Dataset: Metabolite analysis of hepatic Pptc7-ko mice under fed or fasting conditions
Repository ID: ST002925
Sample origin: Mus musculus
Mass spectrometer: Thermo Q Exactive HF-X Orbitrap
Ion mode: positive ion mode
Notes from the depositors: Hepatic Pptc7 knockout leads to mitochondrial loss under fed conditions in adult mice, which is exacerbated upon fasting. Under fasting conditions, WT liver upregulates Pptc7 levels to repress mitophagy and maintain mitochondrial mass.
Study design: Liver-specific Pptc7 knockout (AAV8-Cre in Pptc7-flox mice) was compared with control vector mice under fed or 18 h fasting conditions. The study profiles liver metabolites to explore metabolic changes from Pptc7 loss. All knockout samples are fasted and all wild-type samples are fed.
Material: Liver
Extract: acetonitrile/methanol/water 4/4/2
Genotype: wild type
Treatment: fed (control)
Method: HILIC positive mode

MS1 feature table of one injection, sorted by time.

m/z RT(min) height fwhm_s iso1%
357.1992 1.37 4.3e5 6 23
165.1023 1.37 2.6e5 5 -
496.2728 1.38 2.6e6 16 30
564.3589 1.38 7.3e5 12 -
159.0628 1.38 6.5e5 17 -
558.2472 1.38 5.5e5 16 -
518.3123 1.40 2.9e5 11 -
134.0601 1.41 3.1e5 5 -
170.0812 1.42 6.8e5 17 -
233.1860 1.42 3.0e5 9 -
257.9806 1.44 3.3e5 6 -
685.4356 1.45 3.2e6 27 -
290.2687 1.45 2.1e6 39 -
721.5067 1.45 1.1e6 49 48
525.2599 1.45 2.7e5 17 -
407.3015 1.45 2.5e5 44 -
361.2735 1.46 2.5e5 33 -
115.0505 1.47 3.0e5 9 -
167.0927 1.50 7.6e5 15 -
286.2739 1.50 4.1e5 13 -
291.2721 1.50 3.9e5 35 -
457.1810 1.51 1.0e6 14 25
608.3852 1.51 5.7e5 14 29
692.4064 1.51 5.3e5 8 28
112.0590 1.51 3.7e5 29 -
104.0710 1.55 7.2e5 9 -
86.0606 1.55 4.8e5 18 -
187.1441 1.55 4.2e5 15 -
150.0583 1.57 4.3e5 10 -
113.0712 1.58 1.8e6 10 -
192.1230 1.59 2.0e6 20 7
257.1680 1.59 6.2e5 17 -
402.2636 1.59 4.5e5 10 -
311.2116 1.59 3.3e5 6 -
107.9671 1.60 3.4e6 10 -
123.9409 1.60 1.8e6 47 -
174.1125 1.60 1.3e6 9 -
324.8453 1.60 9.3e5 8 -
208.9182 1.60 7.1e5 8 -
277.9218 1.60 6.3e5 6 -
224.8921 1.60 4.5e5 19 -
230.1397 1.60 4.1e5 106 -
250.1837 1.60 3.7e5 11 -
164.9673 1.60 3.3e5 18 -
301.2304 1.60 3.3e5 7 -
233.9708 1.60 3.3e5 8 -
309.8696 1.60 3.1e5 12 -
190.0198 1.60 2.7e5 9 -
148.9933 1.61 2.5e6 10 -
233.9147 1.61 1.1e6 6 -
192.9443 1.61 9.5e5 8 -
322.8471 1.61 6.7e5 8 -
144.1019 1.61 3.4e5 26 -
362.8993 1.61 2.8e5 7 -
235.9129 1.62 1.0e6 6 -
293.8955 1.62 5.4e5 8 -
145.9855 1.62 4.5e5 53 -
140.0818 1.63 2.1e6 12 -
522.2860 1.63 1.7e6 16 32
261.1993 1.63 1.6e6 7 12
708.5113 1.63 1.4e6 12 52
338.3413 1.63 5.5e5 7 22
413.7780 1.63 4.5e5 10 -
326.8436 1.63 3.5e5 9 -
607.3913 1.63 3.3e5 35 -
434.7797 1.63 3.2e5 10 52
736.4320 1.63 3.2e5 11 -
378.8731 1.63 2.5e5 7 -
538.2599 1.63 2.5e5 17 -
464.2828 1.64 2.7e6 17 30
680.4799 1.64 2.2e6 60 45
500.3040 1.64 9.6e5 16 26
482.2936 1.64 9.2e5 16 32
544.2677 1.64 8.2e5 8 25
694.4957 1.64 6.7e5 39 56
222.1523 1.64 6.7e5 30 -
517.3305 1.64 6.6e5 13 26
248.1491 1.64 3.6e5 9 -
750.5196 1.64 2.7e5 18 -
629.2452 1.64 2.5e5 6 -
536.2651 1.65 9.8e5 12 -
460.2691 1.65 6.2e5 43 32
169.1334 1.65 3.1e5 13 -
344.3155 1.66 5.4e5 6 -
243.1827 1.67 2.9e6 6 35
485.3581 1.67 2.1e6 5 28
531.3096 1.67 1.4e6 11 -
285.2534 1.68 2.3e6 8 16
104.9927 1.69 2.5e6 9 -
181.0284 1.70 4.8e5 18 -
208.1542 1.70 3.2e5 17 -
217.1368 1.71 1.5e6 28 -
210.0616 1.71 1.4e6 11 8
146.0188 1.71 1.2e6 32 -
532.3128 1.71 4.5e5 11 -
232.0435 1.71 4.1e5 10 -
652.4112 1.71 4.1e5 13 36
186.9953 1.71 3.6e5 17 -
810.5423 1.73 8.2e5 11 54
277.1256 1.73 5.0e5 13 -
72.0814 1.73 2.5e5 49 -
120.9664 1.74 5.7e5 30 -
245.2223 1.75 2.9e6 11 -
384.7718 1.75 1.4e6 5 48
132.0478 1.76 4.0e5 18 -
256.8503 1.77 8.6e5 4 49
172.0790 1.77 4.6e5 20 -
112.0760 1.77 3.0e5 19 -
246.2256 1.78 4.3e5 13 -
120.0658 1.80 1.8e6 7 -
104.9927 1.81 2.2e6 6 -
262.2375 1.81 4.6e5 25 -
202.9419 1.81 4.1e5 6 -
183.0685 1.82 2.7e6 20 -
205.0505 1.83 1.8e6 12 9
402.2637 1.83 3.3e5 6 -
347.1243 1.85 4.2e5 15 -
780.4583 1.85 2.6e5 13 -
245.1859 1.87 2.0e6 18 -
534.3288 1.87 4.7e5 15 -
233.1137 1.87 3.2e5 25 -
124.0871 1.89 3.3e6 48 8
90.0555 1.89 1.4e6 7 -
79.9903 1.90 1.5e6 18 -
74.0971 1.90 8.9e5 88 -
499.2914 1.90 5.0e5 14 -
206.0659 1.90 3.0e5 32 -
538.2809 1.92 1.9e6 23 31
796.5274 1.92 7.4e5 10 42
560.2629 1.92 7.3e5 18 -
554.2552 1.92 3.7e5 16 -
696.4375 1.92 3.7e5 10 32
548.2849 1.92 3.2e5 10 -
218.1750 1.92 2.5e5 12 -
71.0610 1.94 9.3e5 25 -
74.0607 1.95 5.0e5 12 -
480.2777 1.96 3.3e6 15 31
498.2883 1.96 1.5e6 15 -
533.3256 1.96 1.5e6 21 -
190.1260 1.96 7.3e5 20 -
745.5566 1.96 4.1e5 38 -
537.1796 1.96 4.1e5 15 -
79.9903 1.97 1.4e6 4 -
88.0762 1.97 6.7e5 231 -
516.2991 1.97 6.3e5 25 33
292.0646 1.97 6.3e5 19 -
142.1227 1.97 5.7e5 42 -
306.2057 1.97 5.1e5 8 -
444.3835 1.97 3.8e5 8 -
112.1124 1.97 3.6e5 22 -
270.0827 1.98 2.5e6 18 -
462.2670 1.98 8.7e5 34 33
234.0406 1.98 6.4e5 11 -
173.0669 1.99 8.6e5 18 -
274.5675 1.99 6.9e5 8 -
272.0783 1.99 3.1e5 11 -
130.0499 2.00 3.6e5 10 -
152.0376 2.00 2.7e5 10 -
207.1338 2.00 2.7e5 13 -
102.0554 2.01 6.2e5 10 -
551.2691 2.01 4.0e5 19 -
271.0864 2.01 2.7e5 15 -
799.5110 2.02 1.9e6 20 33
371.2984 2.02 1.7e6 11 -
129.0660 2.02 6.8e5 9 -
344.3154 2.02 5.6e5 6 -
177.0883 2.02 4.1e5 20 -
809.5229 2.02 3.7e5 6 -
275.3897 2.02 2.7e5 6 -
174.1489 2.02 2.5e5 11 -
137.0589 2.03 8.5e5 21 -
273.9770 2.04 5.7e5 10 -
550.2661 2.06 1.2e6 19 -
211.1175 2.06 1.1e6 17 -
430.3677 2.06 8.1e5 11 35
235.1189 2.06 5.1e5 9 -
166.0974 2.06 4.4e5 34 -
628.5379 2.06 4.1e5 31 -
210.0872 2.06 3.8e5 22 -
421.2591 2.06 3.5e5 9 -
98.0717 2.07 4.7e5 5 -
346.2738 2.07 4.6e5 11 -
204.1230 2.08 5.1e5 17 -
79.9903 2.09 1.8e6 9 -
111.0920 2.09 4.9e5 127 -
249.0736 2.09 2.6e5 13 -
521.3352 2.11 3.8e5 5 30
485.3584 2.12 2.4e6 5 28
358.3679 2.13 1.5e6 7 -
627.5345 2.13 9.4e5 32 -
270.1231 2.13 3.6e5 7 -
127.0867 2.14 4.0e5 16 -
132.1020 2.14 3.7e5 18 -
234.2063 2.15 3.4e5 22 -
359.3709 2.16 3.6e5 8 -
213.1597 2.16 2.4e5 28 -
128.1071 2.17 8.2e5 66 -
222.1335 2.17 5.7e5 8 -
316.1755 2.17 5.0e5 32 21
585.3748 2.17 4.4e5 10 46
